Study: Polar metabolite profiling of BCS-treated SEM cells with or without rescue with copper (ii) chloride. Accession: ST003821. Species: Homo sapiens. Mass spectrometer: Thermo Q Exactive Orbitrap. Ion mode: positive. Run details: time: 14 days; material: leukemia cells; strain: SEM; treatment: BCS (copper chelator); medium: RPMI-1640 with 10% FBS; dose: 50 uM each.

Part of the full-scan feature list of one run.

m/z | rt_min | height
712.072 | 15.66 | 6.7e4
113.071 | 15.68 | 2.0e5
712.357 | 15.71 | 7.9e4
710.359 | 15.71 | 7.5e4
159.113 | 15.74 | 7.2e4
276.195 | 15.76 | 8.2e4
223.096 | 15.76 | 6.7e4
391.959 | 15.79 | 1.1e5
714.639 | 15.81 | 6.5e4
382.875 | 15.84 | 8.5e4
278.902 | 15.84 | 7.3e4
171.102 | 15.84 | 6.6e4
119.086 | 15.86 | 6.9e4
198.112 | 15.89 | 8.0e4
396.914 | 15.99 | 1.2e5
200.165 | 15.99 | 7.2e4
316.176 | 16.02 | 1.3e5
214.099 | 16.02 | 6.3e4
158.118 | 16.02 | 6.2e4
96.957 | 16.04 | 6.5e4
117.070 | 16.07 | 1.1e5
315.174 | 16.12 | 4.7e5
709.930 | 16.12 | 1.3e5
198.124 | 16.12 | 6.9e4
253.180 | 16.14 | 6.9e4
254.175 | 16.22 | 6.6e4
155.070 | 16.22 | 6.4e4
277.179 | 16.22 | 6.4e4
172.133 | 16.25 | 4.8e5
194.085 | 16.25 | 1.1e5
283.078 | 16.25 | 6.6e4
436.340 | 16.27 | 7.1e4
173.117 | 16.30 | 9.4e4
169.122 | 16.30 | 8.2e4
621.314 | 16.30 | 6.2e4
169.134 | 16.37 | 7.5e4
168.138 | 16.40 | 1.5e5
137.096 | 16.40 | 7.2e4
149.060 | 16.42 | 2.6e5
252.159 | 16.45 | 8.2e4
200.128 | 16.50 | 6.5e4
180.044 | 16.53 | 8.3e4
261.121 | 16.65 | 7.0e4
152.047 | 16.88 | 5.6e5
202.180 | 16.88 | 2.4e5
270.148 | 16.88 | 2.3e5
138.091 | 16.88 | 1.7e5
176.103 | 16.88 | 8.8e4
367.092 | 16.88 | 6.8e4
335.944 | 17.04 | 7.3e4
311.944 | 17.11 | 1.8e5
256.984 | 17.24 | 7.0e4
346.981 | 17.40 | 8.7e4
257.968 | 17.42 | 1.3e5
274.994 | 17.45 | 1.3e5
164.103 | 17.45 | 1.2e5
174.001 | 17.50 | 1.3e5
351.936 | 17.55 | 2.3e5
375.936 | 17.55 | 1.7e5
378.899 | 17.58 | 1.2e5
233.967 | 17.63 | 1.6e5
449.336 | 17.63 | 7.9e4
197.017 | 17.73 | 1.5e5
352.920 | 17.78 | 1.3e5
244.932 | 17.78 | 6.6e4
274.944 | 17.81 | 1.6e5
135.076 | 17.81 | 1.1e5
440.942 | 17.81 | 6.1e4
131.086 | 17.81 | 6.1e4
452.880 | 17.86 | 1.4e5
198.001 | 18.01 | 2.5e5
143.040 | 18.04 | 3.8e5
120.024 | 18.04 | 1.3e5
273.960 | 18.04 | 1.0e5
438.840 | 18.06 | 1.1e5
418.892 | 18.06 | 6.8e4
374.902 | 18.09 | 3.7e5
297.959 | 18.09 | 1.1e5
203.956 | 18.12 | 6.2e4
405.198 | 18.12 | 6.1e4
161.050 | 18.14 | 1.7e5
119.040 | 18.14 | 1.2e5
422.864 | 18.14 | 8.0e4
296.925 | 18.17 | 2.2e5
202.922 | 18.17 | 2.1e5
266.914 | 18.17 | 6.3e4
218.949 | 18.19 | 1.5e5
362.897 | 18.19 | 1.2e5
400.855 | 18.19 | 8.8e4
202.934 | 18.19 | 6.8e4
374.856 | 18.22 | 9.8e4
414.848 | 18.22 | 6.7e4
158.165 | 18.27 | 3.9e5
177.112 | 18.27 | 6.8e4
245.233 | 18.32 | 6.5e4
140.971 | 18.34 | 5.9e5
147.168 | 18.34 | 1.5e5
157.122 | 18.34 | 8.1e4
531.816 | 18.34 | 6.7e4
304.247 | 18.37 | 2.2e5
